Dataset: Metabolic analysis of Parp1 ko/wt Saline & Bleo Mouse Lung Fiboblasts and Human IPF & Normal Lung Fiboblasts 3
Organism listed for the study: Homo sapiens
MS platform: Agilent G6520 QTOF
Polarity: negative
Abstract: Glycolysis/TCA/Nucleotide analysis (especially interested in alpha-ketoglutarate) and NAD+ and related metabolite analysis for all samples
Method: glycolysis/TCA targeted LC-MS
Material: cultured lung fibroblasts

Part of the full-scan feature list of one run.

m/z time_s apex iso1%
250.979 925 6.2e2 -
983.996 926 1.0e3 -
116.970 927 1.1e3 -
345.090 927 6.1e2 -
160.839 927 5.6e2 -
209.932 928 7.4e2 -
364.885 928 6.4e2 -
199.804 928 5.9e2 -
173.957 928 5.9e2 -
330.916 928 5.9e2 -
204.005 929 7.9e2 -
339.031 930 7.3e2 -
121.030 931 9.2e2 -
785.976 932 8.9e2 -
233.922 932 8.5e2 -
327.015 933 6.2e2 -
234.921 935 9.2e2 -
248.041 936 9.2e2 -
364.891 937 6.6e2 -
152.935 937 6.0e2 -
136.935 938 6.3e2 -
263.052 938 5.6e2 -
345.089 938 6.9e2 -
1005.961 939 9.3e2 -
145.095 939 5.7e2 -
445.050 940 1.3e3 -
233.926 940 7.2e2 -
142.021 940 6.4e2 -
174.988 941 7.8e2 -
227.201 942 8.5e2 -
132.029 942 7.3e2 -
334.069 942 7.2e2 -
310.099 942 6.3e2 -
199.966 943 1.2e3 -
176.044 943 8.4e2 -
242.076 943 7.0e2 -
136.890 943 6.3e2 -
217.995 944 1.3e3 -
984.001 944 9.3e2 -
310.102 944 9.0e2 -
241.059 944 7.7e2 -
199.170 944 6.1e2 -
303.010 945 8.8e2 -
142.017 945 8.0e2 -
343.092 946 1.1e3 -
281.026 946 5.8e2 -
241.054 947 8.9e2 -
197.806 947 8.7e2 -
129.090 947 7.8e2 -
1080.011 947 6.7e2 -
227.198 948 7.9e2 -
1005.984 948 7.7e2 -
154.027 949 1.2e3 -
1063.020 949 6.1e2 -
162.839 949 5.6e2 -
326.093 950 1.2e3 -
260.090 950 1.1e3 -
193.054 950 7.7e2 -
116.072 950 5.9e2 -
121.034 951 8.7e2 -
470.253 952 6.8e2 -
345.082 953 7.3e2 -
195.810 953 6.8e2 -
290.096 954 6.1e2 -
856.979 955 9.3e2 -
242.080 955 6.7e2 -
258.039 957 7.0e2 -
299.001 957 5.9e2 -
284.268 958 1.1e3 -
327.012 958 7.1e2 -
263.049 958 6.5e2 -
223.019 958 6.2e2 -
691.974 959 1.3e3 -
134.895 959 1.3e3 -
984.012 959 1.2e3 -
967.992 959 8.8e2 -
693.969 959 6.1e2 -
1007.994 959 5.7e2 -
272.056 959 5.6e2 -
982.289 960 8.8e2 -
209.937 960 6.2e2 -
208.069 960 5.8e2 -
261.059 963 1.4e3 -
174.955 963 7.2e2 -
287.908 965 8.1e2 -
173.957 966 8.4e2 -
223.020 966 7.0e2 -
261.056 967 1.2e3 -
983.993 967 1.0e3 35
121.032 967 8.0e2 -
250.979 967 6.2e2 -
728.996 967 5.8e2 -
176.984 968 8.2e2 -
959.516 968 5.6e2 -
258.920 969 1.1e3 -
364.888 969 7.1e2 -
248.043 970 7.3e2 -
336.898 970 6.7e2 -
152.936 970 6.5e2 -
312.905 970 6.2e2 -
487.289 971 8.6e2 -
489.273 971 7.6e2 -
209.932 971 7.4e2 -
194.907 972 1.2e3 -
339.031 972 8.2e2 -
470.258 972 7.3e2 -
287.912 972 5.8e2 -
345.087 972 5.7e2 -
134.893 973 1.5e3 -
233.923 973 9.8e2 -
235.179 973 7.0e2 -
261.060 974 1.4e3 -
208.070 974 6.6e2 -
379.210 975 6.8e2 -
193.053 977 8.3e2 -
269.247 977 6.7e2 -
961.011 977 6.5e2 -
284.267 978 1.2e3 -
345.029 979 7.7e2 -
882.021 979 5.9e2 -
807.987 980 1.5e3 -
261.056 980 1.1e3 -
387.020 980 7.1e2 -
388.015 980 7.1e2 -
303.233 980 5.9e2 -
210.087 981 9.4e2 -
637.139 981 8.8e2 -
346.030 981 8.0e2 -
403.987 981 6.7e2 -
171.136 982 1.2e3 -
260.086 982 1.1e3 -
248.072 982 7.9e2 -
305.027 982 6.1e2 -
984.009 983 1.4e3 -
176.982 983 8.0e2 -
657.121 984 1.5e3 28
228.097 984 1.3e3 -
177.034 984 1.1e3 -
171.101 984 1.1e3 -
673.095 984 8.7e2 -
197.057 984 7.5e2 -
235.180 984 7.3e2 -
192.957 984 7.2e2 -
958.238 984 6.8e2 -
307.236 984 6.4e2 -
651.115 985 1.5e3 -
254.078 985 1.4e3 -
401.989 985 1.1e3 -
160.007 985 8.6e2 -
959.396 985 5.6e2 -
227.202 986 7.4e2 -
127.052 986 5.9e2 -
1029.441 986 5.9e2 59
168.041 986 5.7e2 -
315.176 987 7.9e2 -
242.076 987 7.2e2 -
176.045 987 7.0e2 -
346.033 987 5.8e2 -
318.074 988 1.2e3 -
388.010 988 7.1e2 -
514.213 988 6.3e2 -
267.197 988 5.8e2 -
315.182 989 9.1e2 -
958.395 989 7.6e2 -
487.287 989 6.1e2 -
143.106 990 9.9e2 -
241.215 990 8.3e2 -
318.079 991 9.3e2 -
281.249 992 1.2e3 -
299.006 992 9.6e2 -
667.188 993 1.6e3 38
285.101 994 1.2e3 -
258.922 995 1.2e3 -
284.122 995 7.9e2 -
199.073 995 7.4e2 -
288.905 996 9.7e2 -
259.128 996 9.7e2 -
327.183 996 7.7e2 -
287.145 996 6.7e2 -
1007.989 997 5.8e2 -
134.893 999 1.3e3 -
259.123 999 1.1e3 -
1080.009 999 5.8e2 -
343.178 1000 8.9e2 -
994.029 1000 5.9e2 -
807.987 1001 1.4e3 -
227.197 1001 1.1e3 -
399.047 1001 1.1e3 -
305.024 1001 8.1e2 -
517.106 1001 6.2e2 -
267.090 1002 1.5e3 -
171.102 1002 8.1e2 -
227.092 1003 9.7e2 -
284.264 1003 9.1e2 -
145.058 1003 7.9e2 -
303.086 1004 1.4e3 -
219.065 1004 8.6e2 -
232.011 1005 1.5e3 -
233.076 1005 1.4e3 -
203.071 1005 1.3e3 -
239.060 1005 1.2e3 -
351.103 1005 1.1e3 -
302.101 1005 6.8e2 -
174.955 1005 6.4e2 -
192.024 1006 1.1e3 -
274.112 1006 1.1e3 -
243.158 1006 1.1e3 -
255.124 1006 1.0e3 -
232.061 1006 6.9e2 -
421.059 1006 6.8e2 -
251.058 1007 1.4e3 -
173.081 1007 1.0e3 -
253.218 1007 6.9e2 -
290.043 1008 1.2e3 -
176.983 1008 1.1e3 -
130.051 1008 9.1e2 -
201.108 1008 6.6e2 -
334.033 1008 5.6e2 -
115.075 1009 1.4e3 -
373.083 1009 8.9e2 -
227.200 1009 8.9e2 -
235.178 1009 6.6e2 -
120.980 1009 6.2e2 -
369.074 1009 6.0e2 -
161.045 1010 1.4e3 -
258.919 1010 9.1e2 -
215.125 1010 6.3e2 -
281.249 1011 8.9e2 -
121.029 1011 8.1e2 -
131.035 1013 1.1e3 -
132.867 1013 8.1e2 -
193.051 1013 7.8e2 -
129.020 1014 8.4e2 -
121.033 1015 8.0e2 -
572.076 1015 7.0e2 -
177.040 1015 6.5e2 -
1007.994 1015 5.9e2 -
140.010 1015 5.7e2 -
159.064 1017 7.3e2 -
129.053 1017 6.6e2 -
536.069 1018 1.3e3 -
275.021 1018 1.2e3 -
807.986 1019 1.3e3 -
261.060 1019 1.1e3 -
325.039 1020 9.4e2 -
258.037 1020 5.6e2 -
959.986 1021 1.6e3 -
194.996 1021 1.4e3 -
258.925 1021 8.8e2 -
288.970 1022 9.9e2 -
135.020 1022 6.3e2 -
190.019 1022 6.2e2 -
235.991 1023 1.4e3 -
132.030 1023 1.1e3 -
227.201 1023 1.0e3 -
328.059 1023 7.5e2 -
68.050 1023 5.8e2 -
176.044 1024 8.2e2 -
130.088 1024 8.0e2 -
299.003 1024 5.7e2 -
168.982 1025 7.6e2 -
313.970 1025 5.7e2 -
198.996 1026 1.5e3 -
208.932 1026 1.2e3 -
322.999 1026 1.1e3 -
288.966 1026 8.8e2 -
1176.226 1026 8.7e2 -
302.943 1026 8.5e2 -
223.019 1026 7.8e2 -
511.018 1026 6.2e2 -
319.039 1026 6.1e2 -
74.024 1026 5.6e2 -
489.038 1027 1.5e3 -
193.054 1027 9.4e2 -
187.097 1027 7.2e2 -
1080.010 1027 7.0e2 -
401.018 1028 1.4e3 -
270.966 1028 1.4e3 -
495.059 1028 1.3e3 -
129.023 1028 1.0e3 -
129.090 1028 8.7e2 -
281.249 1028 8.4e2 -
338.976 1028 6.5e2 -
253.217 1028 5.8e2 -
343.017 1028 5.6e2 -
129.018 1029 1.0e3 -
285.099 1029 9.5e2 -
755.992 1029 8.2e2 -
348.085 1029 7.6e2 -
583.066 1030 1.2e3 -
404.041 1030 9.9e2 -
348.958 1030 8.5e2 -
264.039 1031 1.3e3 -
525.069 1031 1.3e3 -
426.081 1031 7.2e2 -
411.002 1031 6.8e2 -
348.902 1031 6.5e2 -
386.998 1032 1.2e3 -
182.997 1032 6.1e2 -
194.926 1033 1.5e3 -
261.043 1033 9.7e2 -
173.954 1033 6.2e2 -
378.970 1034 1.3e3 -
316.979 1034 1.3e3 -
563.068 1034 1.1e3 -
519.051 1034 1.0e3 -
143.069 1034 8.3e2 -
156.929 1034 5.9e2 -
216.908 1035 1.4e3 -
118.942 1035 1.4e3 -
300.041 1035 1.2e3 -
1007.998 1035 6.2e2 -
266.957 1036 7.2e2 -
726.019 1036 6.0e2 -
726.026 1037 5.6e2 -
1005.967 1038 8.3e2 -
446.054 1038 6.3e2 -
431.055 1039 1.3e3 34
258.919 1039 1.1e3 -
285.100 1039 9.7e2 -
535.033 1039 7.6e2 -
198.955 1040 8.5e2 -
686.090 1041 9.5e2 -
187.062 1041 9.4e2 -
856.979 1041 9.2e2 -
287.950 1041 7.5e2 -
314.964 1041 7.5e2 -
289.949 1041 6.1e2 -
168.989 1042 1.5e3 -
270.940 1042 1.1e3 -
287.954 1042 9.7e2 -
134.897 1042 9.5e2 -
152.937 1042 7.9e2 -
366.927 1042 7.3e2 -
242.151 1042 6.9e2 -
311.168 1042 6.6e2 -
199.168 1042 6.2e2 -
198.995 1042 5.8e2 -
254.973 1042 5.7e2 -
184.001 1043 1.0e3 -
455.096 1043 7.8e2 -
227.129 1043 7.1e2 -
192.958 1043 6.5e2 -
444.023 1044 1.4e3 -
324.947 1044 1.4e3 -
171.138 1044 8.9e2 -
143.104 1044 8.1e2 -
235.176 1045 6.8e2 -
406.013 1046 1.3e3 -
146.045 1046 1.0e3 -
334.091 1046 8.5e2 -
785.976 1046 8.0e2 -
502.008 1046 6.5e2 -
526.168 1047 5.7e2 -
709.938 1047 5.6e2 -
693.113 1048 1.3e3 -
307.080 1048 9.9e2 -
368.035 1048 9.1e2 -
197.156 1048 5.8e2 -
424.031 1049 1.4e3 -
134.046 1049 1.1e3 -
328.115 1049 9.9e2 -
210.999 1049 9.3e2 -
208.069 1049 6.8e2 -
308.076 1049 6.0e2 -
384.012 1049 5.8e2 -
136.861 1049 5.7e2 -
249.034 1050 1.3e3 -
325.030 1050 9.3e2 -
421.986 1050 7.4e2 -
129.090 1050 5.9e2 -
380.990 1051 1.2e3 -
670.091 1051 1.2e3 34
281.245 1051 1.1e3 -
253.213 1051 6.0e2 -
171.099 1053 9.3e2 -
275.090 1053 7.9e2 -
145.013 1053 6.6e2 -
1008.001 1053 6.1e2 -
281.247 1054 9.3e2 -
345.005 1054 9.1e2 -
173.957 1054 7.8e2 -
130.084 1054 7.6e2 -
210.995 1054 5.7e2 -
261.060 1055 1.3e3 -
396.957 1055 8.9e2 -
299.003 1055 8.8e2 -
192.956 1055 6.1e2 -
200.986 1056 1.4e3 -
284.266 1057 1.2e3 -
193.053 1057 9.8e2 -
382.984 1057 6.8e2 -
328.109 1058 5.8e2 -
444.031 1059 1.3e3 -
136.935 1059 9.8e2 -
270.938 1059 5.8e2 -
132.940 1060 6.1e2 -
311.169 1061 6.9e2 -
236.985 1062 6.8e2 -
235.180 1062 6.2e2 -
